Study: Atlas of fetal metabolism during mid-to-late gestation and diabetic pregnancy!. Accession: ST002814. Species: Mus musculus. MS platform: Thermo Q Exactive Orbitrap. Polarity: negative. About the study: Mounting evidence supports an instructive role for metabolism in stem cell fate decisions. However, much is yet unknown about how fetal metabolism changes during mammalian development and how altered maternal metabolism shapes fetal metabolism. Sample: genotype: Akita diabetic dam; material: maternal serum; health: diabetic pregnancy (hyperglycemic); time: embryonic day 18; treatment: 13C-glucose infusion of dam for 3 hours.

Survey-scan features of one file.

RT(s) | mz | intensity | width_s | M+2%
1372 | 498.824 | 2.0e4 | 273 | -
1372 | 393.861 | 1.6e4 | 227 | -
1376 | 311.167 | 4.7e5 | 14 | -
1376 | 325.183 | 4.2e5 | 14 | -
1376 | 235.120 | 2.1e5 | 14 | -
1376 | 297.152 | 1.7e5 | 14 | -
1376 | 406.900 | 1.5e5 | 262 | 10
1376 | 292.191 | 1.1e5 | 14 | -
1376 | 339.198 | 8.9e4 | 14 | -
1376 | 154.946 | 8.9e4 | 37 | -
1376 | 221.153 | 7.7e4 | 14 | -
1376 | 265.147 | 6.6e4 | 14 | -
1376 | 134.971 | 6.2e4 | 58 | -
1376 | 269.247 | 6.1e4 | 17 | -
1376 | 194.939 | 4.6e4 | 54 | -
1376 | 264.159 | 3.7e4 | 20 | -
1376 | 248.079 | 3.5e4 | 17 | -
1376 | 207.137 | 3.5e4 | 14 | -
1376 | 253.143 | 3.1e4 | 14 | -
1376 | 234.148 | 2.2e4 | 14 | -
1376 | 182.998 | 1.7e4 | 20 | -
1376 | 94.976 | 1.3e4 | 345 | -
1376 | 525.971 | 1.3e4 | 266 | -
1379 | 235.180 | 1.3e5 | 17 | -
1379 | 189.130 | 1.1e5 | 13 | -
1379 | 232.923 | 8.2e4 | 34 | -
1379 | 490.872 | 6.7e4 | 13 | -
1379 | 173.956 | 6.4e4 | 41 | -
1379 | 492.869 | 5.5e4 | 10 | -
1379 | 174.953 | 4.9e4 | 34 | -
1379 | 276.195 | 4.9e4 | 17 | -
1379 | 133.064 | 3.3e4 | 17 | -
1379 | 160.075 | 3.1e4 | 10 | -
1379 | 94.969 | 2.8e4 | 33 | -
1379 | 236.164 | 2.7e4 | 10 | -
1379 | 226.180 | 2.7e4 | 20 | -
1379 | 248.164 | 2.7e4 | 13 | -
1379 | 123.900 | 2.3e4 | 66 | -
1379 | 195.101 | 2.2e4 | 17 | -
1379 | 233.923 | 1.3e4 | 45 | -
1382 | 101.059 | 4.0e5 | 93 | -
1382 | 182.956 | 9.1e4 | 86 | -
1382 | 182.896 | 7.7e4 | 30 | -
1382 | 183.027 | 6.8e4 | 17 | -
1382 | 205.158 | 6.5e4 | 20 | -
1382 | 247.180 | 3.2e4 | 17 | -
1382 | 184.931 | 3.0e4 | 44 | -
1382 | 484.877 | 2.9e4 | 34 | -
1382 | 310.901 | 2.4e4 | 34 | -
1382 | 278.186 | 2.3e4 | 17 | -
1382 | 174.945 | 1.8e4 | 65 | -
1382 | 167.081 | 1.4e4 | 34 | -
1386 | 94.991 | 3.3e5 | 24 | -
1386 | 233.190 | 4.7e4 | 17 | -
1386 | 221.181 | 2.8e4 | 24 | -
1386 | 167.117 | 2.0e4 | 27 | -
1386 | 219.210 | 1.7e4 | 27 | -
1386 | 133.013 | 1.4e4 | 119 | -
1386 | 194.028 | 1.3e4 | 38 | -
1389 | 191.018 | 3.6e5 | 41 | 8
1389 | 235.952 | 6.7e4 | 27 | -
1389 | 248.972 | 4.3e4 | 20 | -
1389 | 163.111 | 2.9e4 | 17 | -
1389 | 208.933 | 2.8e4 | 38 | -
1389 | 94.969 | 2.7e4 | 27 | -
1389 | 127.947 | 1.9e4 | 38 | -
1389 | 94.982 | 1.7e4 | 144 | -
1392 | 182.990 | 9.7e4 | 72 | -
1392 | 329.029 | 1.8e4 | 24 | -
1396 | 411.088 | 6.6e4 | 70 | -
1396 | 120.044 | 4.2e4 | 27 | -
1396 | 126.903 | 1.3e4 | 120 | -
1399 | 343.062 | 4.7e4 | 66 | -
1399 | 94.976 | 1.8e4 | 27 | -
1403 | 182.937 | 1.0e5 | 27 | -
1403 | 94.969 | 3.1e4 | 49 | -
1403 | 184.934 | 2.8e4 | 34 | -
1403 | 166.031 | 1.7e4 | 41 | -
1403 | 510.873 | 1.5e4 | 59 | -
1406 | 95.979 | 1.4e5 | 205 | -
1406 | 336.897 | 8.6e4 | 177 | 17
1406 | 94.982 | 2.0e4 | 170 | -
1406 | 396.024 | 1.5e4 | 103 | -
1406 | 139.936 | 1.4e4 | 146 | -
1410 | 135.943 | 2.3e5 | 135 | 36
1410 | 76.968 | 1.5e5 | 194 | -
1410 | 182.898 | 1.2e5 | 36 | -
1410 | 184.893 | 3.9e4 | 58 | -
1410 | 94.954 | 3.7e4 | 51 | -
1410 | 94.989 | 3.4e4 | 52 | -
1410 | 166.076 | 1.8e4 | 62 | -
1410 | 414.874 | 1.5e4 | 84 | -
1410 | 376.889 | 1.4e4 | 127 | -
1410 | 396.863 | 1.3e4 | 75 | -
1417 | 182.935 | 1.1e5 | 18 | -
1417 | 183.029 | 9.3e4 | 25 | -
1417 | 182.987 | 9.1e4 | 14 | -
1417 | 182.996 | 3.5e4 | 25 | -
1417 | 184.931 | 3.2e4 | 18 | -
1417 | 95.004 | 2.8e4 | 35 | -
1417 | 137.026 | 2.5e4 | 184 | -
1420 | 114.935 | 6.7e4 | 78 | -
1420 | 335.900 | 2.1e4 | 177 | -
1424 | 79.955 | 2.3e4 | 79 | -
1427 | 116.933 | 3.1e4 | 74 | -
1427 | 344.004 | 2.5e4 | 96 | -
1431 | 184.988 | 3.5e4 | 102 | -
1431 | 440.870 | 2.1e4 | 178 | -
1435 | 343.993 | 6.6e4 | 100 | -
1435 | 184.951 | 2.9e4 | 125 | -
1435 | 95.003 | 2.8e4 | 36 | -
1435 | 182.942 | 1.3e4 | 56 | -
1438 | 184.986 | 3.7e4 | 57 | -
1438 | 94.988 | 2.8e4 | 25 | -
1438 | 171.497 | 1.8e4 | 85 | -
1438 | 182.927 | 1.6e4 | 57 | -
1445 | 96.983 | 2.4e4 | 188 | -
1445 | 79.955 | 2.0e4 | 35 | -
1445 | 160.910 | 1.3e4 | 224 | -
1449 | 167.052 | 1.6e4 | 136 | -
1452 | 182.934 | 1.2e5 | 25 | -
1452 | 184.966 | 6.8e4 | 74 | -
1452 | 169.086 | 1.5e4 | 54 | -
1456 | 101.059 | 4.6e5 | 128 | -
1456 | 182.946 | 2.7e4 | 39 | -
1460 | 169.122 | 1.4e4 | 223 | -
1463 | 182.981 | 2.9e4 | 25 | -
1470 | 182.978 | 2.3e4 | 50 | -
1470 | 379.907 | 1.9e4 | 175 | -
1477 | 380.904 | 3.5e4 | 202 | -
1481 | 182.936 | 1.1e5 | 61 | -
1481 | 184.934 | 3.8e4 | 96 | -
1481 | 166.045 | 1.4e4 | 89 | -
1485 | 183.028 | 1.1e5 | 14 | -
1485 | 185.026 | 3.6e4 | 61 | -
1488 | 94.991 | 3.9e4 | 25 | -
1488 | 184.951 | 2.9e4 | 75 | -
1488 | 166.028 | 1.9e4 | 86 | -
1492 | 183.030 | 7.7e4 | 33 | -
1492 | 184.966 | 6.7e4 | 65 | -
1492 | 94.955 | 1.8e4 | 75 | -
1492 | 301.930 | 1.4e4 | 174 | -
1495 | 182.896 | 9.1e4 | 68 | -
1495 | 184.986 | 3.5e4 | 25 | -
1495 | 166.076 | 2.0e4 | 119 | -
1499 | 263.946 | 1.4e4 | 164 | -
1503 | 182.946 | 2.9e4 | 33 | -
1503 | 185.028 | 2.2e4 | 18 | -
1503 | 167.052 | 1.4e4 | 29 | -
1506 | 182.992 | 4.0e4 | 22 | -
1506 | 184.931 | 3.4e4 | 29 | -
1506 | 94.969 | 2.0e4 | 21 | -
1513 | 169.085 | 1.4e4 | 29 | -
1521 | 184.951 | 3.0e4 | 135 | -
1524 | 182.927 | 2.3e4 | 39 | -
1528 | 182.897 | 1.1e5 | 71 | -
1528 | 94.969 | 2.0e4 | 25 | -
1532 | 167.052 | 1.6e4 | 29 | -
1535 | 106.039 | 5.0e4 | 28 | -
1539 | 182.987 | 9.3e4 | 47 | -
1542 | 182.930 | 4.7e4 | 86 | -
1542 | 166.060 | 1.5e4 | 143 | -
1549 | 79.955 | 2.4e4 | 180 | -
1553 | 182.979 | 2.7e4 | 46 | -
1553 | 167.052 | 1.5e4 | 21 | -
1556 | 184.985 | 2.9e4 | 56 | -
1560 | 166.060 | 1.7e4 | 28 | -
1567 | 183.029 | 9.4e4 | 25 | -
1574 | 167.052 | 1.8e4 | 25 | -
1584 | 182.928 | 5.3e4 | 28 | -
1584 | 166.060 | 1.6e4 | 28 | -
1588 | 166.031 | 2.3e4 | 59 | -
1588 | 166.045 | 2.0e4 | 84 | -
1605 | 182.954 | 8.7e4 | 436 | -
1605 | 182.997 | 3.6e4 | 60 | -
1605 | 184.953 | 2.6e4 | 42 | -
1608 | 183.027 | 1.0e5 | 52 | -
1608 | 185.026 | 3.4e4 | 80 | -
1619 | 184.989 | 3.2e4 | 28 | -
1619 | 166.059 | 1.7e4 | 59 | -
1626 | 182.987 | 9.6e4 | 56 | -
1630 | 182.930 | 4.4e4 | 66 | -
1633 | 167.052 | 1.8e4 | 63 | -
1643 | 182.938 | 6.5e4 | 17 | -
1643 | 184.935 | 2.0e4 | 17 | -
1647 | 167.052 | 1.8e4 | 24 | -
1647 | 169.086 | 1.6e4 | 105 | -
1650 | 182.981 | 2.1e4 | 31 | -
1661 | 182.987 | 9.1e4 | 21 | -
1661 | 182.992 | 5.1e4 | 17 | -
